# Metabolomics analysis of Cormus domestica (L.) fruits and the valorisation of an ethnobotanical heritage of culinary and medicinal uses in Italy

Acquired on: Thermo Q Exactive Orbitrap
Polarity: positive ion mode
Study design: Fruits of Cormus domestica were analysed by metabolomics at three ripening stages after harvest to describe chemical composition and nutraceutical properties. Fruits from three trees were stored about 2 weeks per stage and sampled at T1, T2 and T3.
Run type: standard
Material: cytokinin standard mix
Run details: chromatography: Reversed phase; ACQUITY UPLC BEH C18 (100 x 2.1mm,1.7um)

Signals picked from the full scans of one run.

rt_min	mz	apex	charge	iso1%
10.26	141.091	3.4e5	-	-
10.26	430.389	1.3e6	1	27
10.26	385.379	7.2e5	-	-
10.26	357.147	4.9e5	-	-
10.26	182.041	3.0e5	-	-
10.27	293.209	1.6e6	1	17
10.27	309.276	4.5e5	-	-
10.28	347.255	5.3e5	-	-
10.28	343.284	1.2e6	1	18
10.28	151.096	8.2e5	-	-
10.28	336.311	7.6e5	-	-
10.28	263.198	6.7e5	-	-
10.28	360.311	4.6e5	-	-
10.28	381.240	4.3e5	-	-
10.29	399.178	8.9e5	-	-
10.29	259.206	6.6e5	-	-
10.29	377.197	5.3e5	-	-
10.29	427.246	4.4e5	-	-
10.29	289.214	3.3e5	-	-
10.30	380.337	1.8e6	1	25
10.30	311.198	4.7e5	-	-
10.30	408.368	3.5e5	-	-
10.30	239.149	3.2e5	-	-
10.30	433.154	3.0e5	-	-
10.30	138.989	2.9e5	-	-
10.30	127.112	2.8e5	-	-
10.30	443.298	2.7e5	-	-
10.30	257.190	1.5e6	1	22
10.30	363.310	9.7e5	-	-
10.30	195.123	6.5e5	-	-
10.31	424.363	2.5e6	1	21
10.31	600.468	1.2e6	1	34
10.31	644.494	8.7e5	-	-
10.31	407.336	5.7e5	-	-
10.31	694.479	2.9e5	-	-
10.31	377.768	2.7e5	-	-
10.32	561.397	2.8e6	1	32
10.32	556.442	1.9e6	1	30
10.32	451.363	4.7e5	-	-
10.32	424.272	4.3e5	-	-
10.32	732.546	3.2e5	-	-
10.32	605.423	1.9e6	-	-
10.32	380.246	7.4e5	-	-
10.32	402.259	5.7e5	-	-
10.32	242.248	3.6e5	-	-
10.32	399.781	3.3e5	-	-
10.32	495.389	3.1e5	-	-
10.33	352.245	3.9e5	-	-
10.33	174.131	3.5e5	-	-
10.33	323.219	1.1e6	-	-
10.33	254.248	3.3e5	-	-
10.33	172.133	2.9e5	-	-
10.34	149.023	1.6e6	-	-
10.34	299.258	2.8e5	-	-
10.34	688.520	4.8e5	-	-
10.34	645.498	3.3e5	-	-
10.34	104.107	3.1e5	-	-
10.35	693.476	8.5e5	-	-
10.35	606.426	6.2e5	-	-
10.35	358.232	4.8e5	-	-
10.35	737.502	3.9e5	-	-
10.35	152.008	2.8e5	-	-
10.35	649.449	1.3e6	1	38
10.35	149.007	6.6e5	-	-
10.35	149.006	5.5e5	-	-
10.35	149.002	2.9e5	-	-
10.36	329.245	1.7e6	1	23
10.36	421.222	4.3e5	-	-
10.36	289.252	4.0e5	-	-
10.36	141.090	3.6e5	-	-
10.36	362.326	3.2e5	-	-
10.36	357.147	2.8e5	-	-
10.36	277.214	8.6e5	-	-
10.37	149.023	1.6e6	-	-
10.37	179.070	1.3e6	-	-
10.37	161.059	8.7e5	-	-
10.37	291.195	8.0e5	-	-
10.37	443.205	6.7e5	-	-
10.37	115.039	2.9e5	-	-
10.38	325.235	1.7e6	1	16
10.38	356.316	3.6e5	-	-
10.38	127.075	2.8e5	-	-
10.38	349.214	6.8e5	-	-
10.38	427.245	5.7e5	-	-
10.38	433.154	3.8e5	-	-
10.39	425.287	1.6e6	-	-
10.39	421.340	1.4e6	1	29
10.39	399.358	1.0e6	1	25
10.39	345.300	4.9e5	-	-
10.39	383.256	4.7e5	-	-
10.39	327.289	3.9e5	-	-
10.40	371.219	1.2e6	-	-
10.40	293.187	3.0e5	-	-
10.40	132.102	2.8e5	-	-
10.40	271.206	4.3e5	-	-
10.41	351.229	7.6e5	-	-
10.41	292.285	6.8e5	-	-
10.41	313.214	4.7e5	-	-
10.41	263.237	3.7e5	-	-
10.41	409.292	2.9e5	-	-
10.42	275.258	1.7e6	1	21
10.42	295.263	1.6e6	1	23
10.42	439.266	9.0e5	-	-
10.42	332.279	4.6e5	-	-
10.42	340.394	2.9e5	-	-
10.42	139.112	2.9e5	-	-
10.42	273.206	2.9e5	-	-
10.42	487.231	4.7e5	-	-
10.42	336.311	4.2e5	-	-
10.43	319.284	5.1e5	-	-
10.43	380.337	5.8e5	-	-
10.43	363.310	4.2e5	-	-
10.43	429.262	3.3e5	-	-
10.44	141.958	1.6e6	-	-
10.44	307.226	1.2e6	1	25
10.44	201.073	2.9e5	-	-
10.44	149.972	2.7e5	-	-
10.45	361.235	2.3e6	1	24
10.45	309.240	9.4e5	-	-
10.45	399.211	3.7e5	-	-
10.45	379.281	3.2e5	-	-
10.45	267.229	1.5e6	-	-
10.45	353.209	5.6e5	-	-
10.45	149.018	4.8e5	-	-
10.46	335.222	9.4e5	-	-
10.46	360.311	4.2e5	-	-
10.46	149.034	3.0e5	-	-
10.46	143.070	2.9e5	-	-
10.47	149.023	1.7e6	-	-
10.47	295.224	5.1e5	-	-
10.47	203.127	3.4e5	-	-
10.47	447.356	5.2e5	-	-
10.47	183.102	3.0e5	-	-
10.48	149.006	6.5e5	-	-
10.48	425.374	2.8e5	-	-
10.48	302.245	1.8e6	1	18
10.48	280.263	8.9e5	-	-
10.49	559.131	7.2e5	1	55
10.49	107.070	7.1e5	-	-
10.49	327.229	6.0e5	-	-
10.49	554.176	3.0e5	-	-
10.50	292.261	8.0e5	-	-
10.50	270.279	6.9e5	-	-
10.50	362.326	3.5e5	-	-
10.50	289.273	2.8e5	-	-
10.50	377.326	2.0e6	1	22
10.50	350.326	1.9e6	1	18
10.50	387.253	1.0e6	2	43
10.50	702.536	7.7e5	-	-
10.50	406.789	5.8e5	2	43
10.50	384.776	5.7e5	-	-
10.50	751.518	5.4e5	1	41
10.50	333.300	4.7e5	-	-
10.50	428.802	4.4e5	-	-
10.50	371.256	3.4e5	-	-
10.50	89.060	3.2e5	-	-
10.51	663.465	2.0e6	1	38
10.51	614.483	1.9e6	1	36
10.51	277.214	1.6e6	-	-
10.51	658.510	1.4e6	1	29
10.51	151.096	1.3e6	-	-
10.51	195.123	1.1e6	-	-
10.51	162.992	1.1e6	-	-
10.51	707.491	1.0e6	1	46
10.51	571.461	9.4e5	-	-
10.51	421.352	9.1e5	-	-
10.51	409.267	8.6e5	-	-
10.51	422.384	7.5e5	-	-
10.51	465.378	7.2e5	-	-
10.51	431.279	6.0e5	2	62
10.51	365.240	5.9e5	-	-
10.51	149.006	5.8e5	-	-
10.51	378.357	5.5e5	-	-
10.51	643.527	5.4e5	-	-
10.51	457.313	5.1e5	-	-
10.51	239.149	4.8e5	-	-
10.51	746.562	4.5e5	-	-
10.51	408.368	3.1e5	-	-
10.51	553.431	2.8e5	-	-
10.51	413.286	5.6e5	-	-
10.51	509.404	4.9e5	-	-
10.51	247.012	2.9e5	-	-
10.52	619.309	5.1e5	-	-
10.52	347.256	3.6e5	-	-
10.52	216.999	2.9e5	-	-
10.52	283.175	2.9e5	-	-
10.52	325.213	2.8e5	-	-
10.52	527.434	1.4e6	1	20
10.52	369.261	7.6e5	-	-
10.52	104.107	4.3e5	-	-
10.52	309.276	3.8e5	-	-
10.52	381.297	3.2e5	-	-
10.52	450.815	2.9e5	-	-
10.52	453.293	2.8e5	-	-
10.53	169.083	3.2e5	-	-
10.53	663.336	3.1e5	-	-
10.54	297.279	2.6e6	1	24
10.54	325.235	9.3e5	-	-
10.54	165.091	6.0e5	-	-
10.54	353.245	4.2e5	-	-
